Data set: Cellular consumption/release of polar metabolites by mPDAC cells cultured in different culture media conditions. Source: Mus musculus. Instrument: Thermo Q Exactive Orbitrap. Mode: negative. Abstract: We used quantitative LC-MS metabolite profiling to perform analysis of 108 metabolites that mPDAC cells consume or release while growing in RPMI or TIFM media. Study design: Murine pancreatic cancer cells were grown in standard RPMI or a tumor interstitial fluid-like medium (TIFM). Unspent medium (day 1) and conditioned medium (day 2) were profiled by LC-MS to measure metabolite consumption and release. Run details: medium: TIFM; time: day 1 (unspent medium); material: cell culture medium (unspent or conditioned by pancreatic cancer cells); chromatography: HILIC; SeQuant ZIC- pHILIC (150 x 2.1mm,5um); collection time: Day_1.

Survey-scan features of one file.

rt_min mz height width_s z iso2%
2.01 255.221 1.4e6 20 - -
2.01 356.284 9.2e5 15 1 -
2.01 372.278 8.9e5 12 1 -
2.01 297.296 7.2e5 17 - -
2.01 281.251 6.7e5 14 1 -
2.01 367.246 6.6e5 19 - -
2.01 666.543 6.0e5 16 - -
2.01 269.124 5.0e5 12 - -
2.01 205.161 4.8e5 19 - -
2.01 429.199 3.2e5 24 - -
2.01 255.196 3.1e5 17 - -
2.03 394.285 7.3e5 21 - -
2.04 96.971 9.0e5 52 - -
2.04 255.246 6.2e5 21 - -
2.04 159.469 3.7e5 14 - -
2.04 255.276 3.2e5 10 - -
2.04 392.269 3.1e5 22 - -
2.06 227.204 2.7e6 20 1 -
2.06 366.253 4.1e5 20 - -
2.10 255.272 2.8e5 15 - -
2.18 171.140 3.7e5 15 - -
2.18 498.293 3.5e5 15 1 -
2.24 157.125 5.0e5 8 - -
2.24 249.034 4.7e5 9 1 -
2.30 143.109 2.7e5 13 - -
2.42 391.289 6.1e5 13 1 5
2.44 187.009 2.3e6 9 1 5
2.46 104.000 9.5e5 7 - -
2.47 237.126 8.5e5 53 1 -
2.47 297.137 3.7e5 8 1 -
2.49 188.953 4.0e5 7 1 57
2.51 182.047 2.8e5 11 1 -
2.53 129.057 1.4e6 12 1 -
2.55 89.025 1.4e6 5 - -
2.57 84.010 1.2e6 18 - -
2.57 96.971 5.9e5 5 - -
2.57 100.986 5.0e5 11 - -
2.61 89.025 2.0e6 8 1 -
2.65 116.929 1.1e6 12 - -
2.72 96.971 5.5e5 6 - -
2.74 116.929 9.7e5 15 - -
2.74 172.993 4.7e5 13 1 5
2.74 149.002 4.6e5 14 - -
2.76 94.981 4.3e6 49 - -
2.76 172.959 9.5e5 40 - -
2.76 100.986 4.9e5 6 - -
2.78 84.010 1.1e6 16 - -
2.82 100.986 5.3e5 6 - -
2.86 94.981 4.3e6 11 - -
2.90 115.041 5.4e5 16 1 -
2.96 116.930 9.2e5 12 - -
2.96 96.971 5.4e5 27 - -
2.98 94.981 4.3e6 11 - -
2.98 100.986 5.3e5 7 - -
3.00 84.010 8.9e5 11 - -
3.08 75.009 4.5e6 5 - -
3.10 75.009 6.0e6 6 - -
3.16 104.000 1.5e6 41 - -
3.16 116.930 7.9e5 65 - -
3.22 75.009 1.6e7 10 1 -
3.24 75.009 1.9e7 13 1 1
3.32 75.009 2.0e7 16 1 1
3.32 104.000 1.5e6 7 - -
3.42 104.000 1.4e6 19 - -
3.48 94.981 3.8e6 8 - -
3.48 89.025 1.8e6 4 1 -
3.48 96.971 4.5e5 6 - -
3.50 237.127 8.0e5 16 1 -
3.52 115.041 3.9e6 5 1 -
3.52 89.025 3.1e6 5 1 -
3.52 135.972 5.2e5 12 - -
3.52 139.065 4.0e5 7 - -
3.52 233.069 3.1e5 6 1 -
3.54 121.042 5.8e6 7 1 -
3.54 127.062 1.1e6 7 - -
3.54 241.085 5.9e5 8 1 2
3.54 125.037 3.0e5 8 - -
3.56 75.009 1.3e7 11 - -
3.58 121.031 6.9e5 7 1 -
3.58 100.986 5.0e5 12 - -
3.64 123.903 5.0e5 10 - -
3.70 94.981 4.4e6 10 - -
3.70 100.986 4.6e5 8 - -
3.70 105.937 3.5e5 18 - -
3.76 84.010 8.7e5 22 - -
3.78 100.986 5.3e5 24 - -
3.78 124.992 3.2e5 5 - -
3.86 124.992 4.9e5 7 - -
3.92 96.971 5.0e5 24 - -
4.02 94.981 4.8e6 19 - -
4.02 75.009 3.6e6 17 - -
4.02 96.971 4.9e5 27 - -
4.08 104.000 1.4e6 36 - -
4.10 84.010 8.8e5 23 - -
4.17 137.037 2.0e6 8 1 -
4.19 100.986 5.2e5 12 - -
4.27 111.021 1.0e7 5 - -
4.29 94.981 4.6e6 7 - -
4.33 116.930 8.1e5 18 - -
4.35 111.021 1.5e7 8 1 -
4.37 104.000 1.4e6 10 - -
4.39 89.025 1.3e6 6 1 -
4.47 161.047 6.0e6 15 1 1
4.47 89.025 1.7e6 10 - -
4.49 94.981 4.8e6 12 - -
4.51 204.068 4.2e5 15 1 -
4.55 96.971 5.1e5 23 - -
4.55 100.986 5.0e5 17 - -
4.65 84.010 9.3e5 18 - -
4.71 103.041 5.7e5 8 1 -
4.73 96.971 4.2e5 8 - -
4.79 227.999 3.0e5 13 - -
4.81 87.009 1.2e6 6 1 -
4.81 75.009 3.2e5 4 - -
4.85 104.000 1.4e6 28 - -
4.87 75.009 2.9e5 17 - -
4.95 94.981 5.3e6 22 - -
4.95 100.986 4.9e5 16 - -
4.95 96.971 4.8e5 5 - -
4.97 104.000 1.4e6 10 - -
4.99 110.977 1.2e6 13 1 4
5.03 100.986 4.9e5 21 - -
5.11 84.010 9.2e5 6 - -
5.11 96.971 4.8e5 18 - -
5.15 112.053 2.8e6 14 1 -
5.15 115.071 5.8e5 10 1 -
5.17 218.105 1.8e6 18 1 -
5.21 227.136 2.9e5 18 - -
5.31 82.955 3.3e5 13 - -
5.39 327.027 7.6e5 11 1 33
5.41 94.981 6.0e6 12 - -
5.41 96.971 5.0e5 18 - -
5.45 164.073 5.4e6 16 1 -
5.45 306.061 1.0e6 14 1 2
5.45 408.145 6.3e5 14 1 -
5.45 100.986 4.8e5 14 - -
5.45 130.052 4.6e5 16 - -
5.47 96.971 4.8e5 7 - -
5.49 243.064 4.7e6 17 1 1
5.49 111.021 3.0e6 17 1 1
5.55 94.981 6.4e6 23 - -
5.71 272.885 5.2e5 152 - -
5.73 120.047 3.3e5 13 - -
5.75 94.051 2.2e6 13 - -
5.75 194.908 2.2e6 153 - -
5.75 142.052 1.3e6 11 1 -
5.75 96.971 4.8e5 11 - -
5.75 195.908 3.4e5 150 - -
5.77 148.072 1.6e6 17 - -
5.77 172.959 1.1e6 38 - -
5.79 107.054 1.4e6 15 - -
5.81 103.041 2.0e6 17 1 -
5.85 104.000 1.4e6 35 - -
5.85 84.010 1.1e6 25 - -
5.85 157.014 2.9e5 20 1 -
5.89 135.032 1.1e7 18 1 -
5.89 89.025 8.8e5 4 - -
5.91 140.049 4.5e5 18 - -
5.95 89.025 4.9e6 4 - -
5.95 92.035 4.9e6 5 - -
5.97 130.088 4.6e6 5 - -
6.07 288.988 3.9e5 13 - -
6.09 270.978 2.9e5 12 - -
6.11 92.035 3.3e7 5 - -
6.11 224.024 5.2e5 5 - -
6.11 221.014 4.8e5 5 - -
6.15 89.022 5.9e5 5 - -
6.17 92.035 5.0e7 8 1 -
6.17 130.088 2.3e7 15 1 -
6.17 94.981 6.8e6 20 - -
6.18 190.054 1.4e7 13 1 1
6.18 187.044 1.2e7 13 1 1
6.18 193.064 3.8e6 13 - -
6.18 189.057 3.2e6 13 1 11
6.18 186.047 2.8e6 13 1 22
6.18 84.010 9.7e5 7 - -
6.18 192.067 9.0e5 13 - -
6.22 89.025 7.7e7 14 1 1
6.22 115.022 3.7e5 13 - -
6.24 92.035 5.1e7 8 1 -
6.28 92.038 3.5e5 11 - -
6.30 89.025 6.5e7 8 - -
6.32 146.967 2.3e6 8 - -
6.40 123.990 7.8e5 7 - -
6.42 313.933 4.3e5 26 - -
6.48 96.971 5.3e5 39 - -
6.50 94.981 6.9e6 17 - -
6.50 100.986 4.8e5 49 - -
6.50 236.955 3.3e5 27 - -
6.52 235.955 3.3e6 27 - -
6.56 96.971 5.0e5 7 - -
6.60 130.088 1.1e7 11 1 -
6.60 104.000 1.2e6 33 - -
6.68 94.981 7.2e6 13 - -
6.68 178.074 1.9e6 13 1 1
6.68 84.010 1.6e6 7 - -
6.68 116.073 6.5e5 13 1 -
6.70 133.053 2.7e6 5 - -
6.70 148.045 1.5e6 5 - -
6.70 271.064 7.6e5 15 1 -
